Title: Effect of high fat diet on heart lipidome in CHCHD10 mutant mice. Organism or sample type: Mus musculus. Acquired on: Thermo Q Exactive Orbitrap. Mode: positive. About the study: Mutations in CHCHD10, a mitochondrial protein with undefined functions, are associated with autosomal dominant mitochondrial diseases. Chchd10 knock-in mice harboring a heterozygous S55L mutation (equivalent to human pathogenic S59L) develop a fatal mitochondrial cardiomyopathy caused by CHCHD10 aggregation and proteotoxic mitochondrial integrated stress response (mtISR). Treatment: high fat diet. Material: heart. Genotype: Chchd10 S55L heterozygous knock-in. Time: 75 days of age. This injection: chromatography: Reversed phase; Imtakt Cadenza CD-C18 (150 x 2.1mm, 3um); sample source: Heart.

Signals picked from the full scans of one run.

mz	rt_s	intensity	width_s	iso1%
950.8150	1445	1.2e8	10	70
929.7551	1445	8.9e6	8	72
924.7995	1447	4.1e8	10	65
976.8299	1447	2.1e7	8	55
912.8000	1447	1.8e7	8	80
1008.8925	1447	9.5e6	7	81
994.8775	1447	6.7e6	7	72
932.8621	1449	3.4e7	20	-
906.8462	1449	8.9e6	18	-
892.8306	1449	8.3e6	11	-
829.7975	1450	9.3e7	8	49
984.8943	1450	3.1e7	18	-
970.8782	1450	2.5e7	18	-
604.5375	1450	1.2e7	11	-
549.4874	1451	1.9e7	11	42
828.7908	1451	7.6e6	8	-
900.8000	1453	2.5e9	14	64
822.7537	1453	3.7e8	13	59
575.5029	1453	5.0e7	13	41
601.5185	1453	4.7e7	12	42
901.8958	1453	1.0e7	11	-
875.8594	1453	7.9e6	16	-
883.7737	1453	7.3e6	8	-
552.5069	1453	6.7e6	10	-
874.7848	1454	3.8e9	14	62
848.7692	1454	1.7e9	14	60
796.7378	1454	3.6e7	13	52
985.8977	1454	2.0e7	19	-
901.7288	1454	7.6e6	13	-
523.4721	1454	6.7e6	11	-
959.8820	1455	4.0e7	20	-
857.7602	1455	1.1e7	13	74
944.8627	1459	4.5e7	20	70
958.8782	1460	5.4e7	20	-
918.8473	1460	2.6e7	19	67
933.8654	1460	2.4e7	20	-
971.8816	1460	1.8e7	18	-
853.7250	1460	1.0e7	10	68
879.7398	1461	2.0e7	19	71
905.7562	1461	1.5e7	20	70
